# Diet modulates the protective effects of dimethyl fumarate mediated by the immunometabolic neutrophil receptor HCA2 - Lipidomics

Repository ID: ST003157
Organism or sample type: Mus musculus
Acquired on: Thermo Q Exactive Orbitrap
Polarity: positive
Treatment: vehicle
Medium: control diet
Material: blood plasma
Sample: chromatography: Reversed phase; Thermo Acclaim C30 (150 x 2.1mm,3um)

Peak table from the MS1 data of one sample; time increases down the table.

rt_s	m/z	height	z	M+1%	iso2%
989	648.6293	8.7e6	1	46	11
989	1318.2338	4.6e6	1	94	42
989	802.6672	4.3e6	1	53	14
989	686.5847	9.8e5	1	43	14
989	836.6521	8.4e5	1	25	-
989	824.6489	5.8e5	1	51	-
989	1022.7585	5.3e5	1	75	30
989	941.7222	4.0e5	-	-	-
989	706.6822	2.9e5	-	-	-
989	600.6076	2.8e5	1	36	-
989	967.7368	2.7e5	1	56	24
989	858.6351	2.1e5	1	54	-
992	760.6216	2.7e6	1	45	13
992	612.6081	1.8e6	1	44	11
992	841.7169	1.3e6	1	57	16
992	619.6025	8.8e5	1	44	9
992	782.6041	7.6e5	1	48	-
992	804.5861	5.2e5	1	49	-
992	707.6785	5.1e5	1	49	-
992	1397.1702	3.9e5	1	97	-
992	872.5729	2.5e5	1	48	70
992	738.5997	2.4e5	-	-	-
992	264.2684	2.1e5	-	-	-
992	887.6744	2.0e5	1	66	-
992	963.7074	2.0e5	1	73	-
994	749.5483	2.8e6	1	54	14
994	856.6765	1.6e6	1	60	18
994	744.5929	1.2e6	1	57	19
994	727.5666	1.0e6	1	63	21
994	803.7007	9.9e5	1	56	14
994	810.6818	2.4e5	1	54	-
994	765.5224	2.3e5	1	54	-
994	825.6880	2.2e5	-	-	-
997	852.6836	4.7e6	1	57	-
999	654.6395	2.3e6	1	45	12
999	676.6212	2.1e6	1	44	11
999	784.6205	4.0e5	1	54	-
999	1000.7727	3.9e5	1	59	-
999	636.6285	3.2e5	-	-	-
1002	644.5947	1.1e7	1	44	12
1002	604.6022	5.8e6	1	41	10
1002	622.6128	2.6e6	1	40	10
1002	810.6380	1.8e6	1	52	-
1002	937.7445	1.2e6	1	62	22
1002	911.7281	1.0e6	1	48	-
1002	870.6937	9.6e5	1	56	15
1002	874.6661	9.4e5	1	56	-
1002	1266.1987	8.3e5	1	72	-
1002	586.5913	7.5e5	1	36	-
1002	832.6187	3.7e5	1	49	-
1002	671.5575	2.8e5	-	-	-
1002	932.7895	2.6e5	1	69	-
1002	884.7350	2.5e5	-	-	-
1002	660.5678	2.3e5	-	-	-
1002	937.6059	2.1e5	-	-	-
1002	906.7712	2.0e5	1	56	-
1005	905.6688	8.6e6	1	53	15
1005	877.7267	3.0e6	-	-	-
1005	973.6564	2.9e6	1	55	15
1005	1652.3733	2.2e6	1	94	46
1005	1109.6317	1.2e6	1	67	21
1005	818.6630	1.2e6	1	56	20
1005	1732.4103	8.4e5	1	117	74
1005	1024.7725	7.4e5	1	97	28
1005	919.6882	7.0e5	-	-	-
1005	922.6590	6.9e5	1	50	-
1005	838.1836	6.7e5	-	-	-
1005	853.6531	6.3e5	1	65	27
1005	1630.3901	6.1e5	1	121	53
1005	987.6738	5.4e5	1	59	24
1005	1123.6487	5.0e5	1	56	-
1005	778.6076	4.2e5	1	58	-
1005	1279.5239	4.2e5	-	-	-
1005	1191.6352	3.4e5	1	55	-
1005	1245.0273	3.3e5	2	235	-
1005	669.6179	3.3e5	-	-	-
1005	866.6563	3.2e5	1	51	-
1005	1245.6043	3.0e5	1	86	-
1005	1313.5187	2.9e5	-	-	-
1005	840.6434	2.9e5	-	-	-
1005	597.4878	2.8e5	1	33	-
1005	1347.5073	2.8e5	-	-	-
1005	990.6474	2.7e5	-	-	-
1005	772.6587	2.2e5	-	-	-
1005	1540.3296	2.1e5	-	-	-
1005	1058.6317	2.1e5	1	72	-
1005	1381.5050	2.0e5	-	-	-
1005	1313.5955	2.0e5	1	67	-
1005	1720.3623	2.0e5	-	-	-
1007	1041.6440	2.0e6	1	52	17
1007	895.6395	8.1e5	1	53	50
1007	815.6369	7.9e5	-	-	-
1007	1177.6184	6.6e5	1	69	25
1007	1055.6595	6.5e5	1	49	-
1007	963.6273	4.9e5	1	45	53
1007	629.5477	3.8e5	-	-	-
1007	1031.6139	3.6e5	1	58	53
1007	1099.6035	3.2e5	1	59	-
1007	837.6148	2.6e5	-	-	-
1007	872.1765	2.5e5	-	-	-
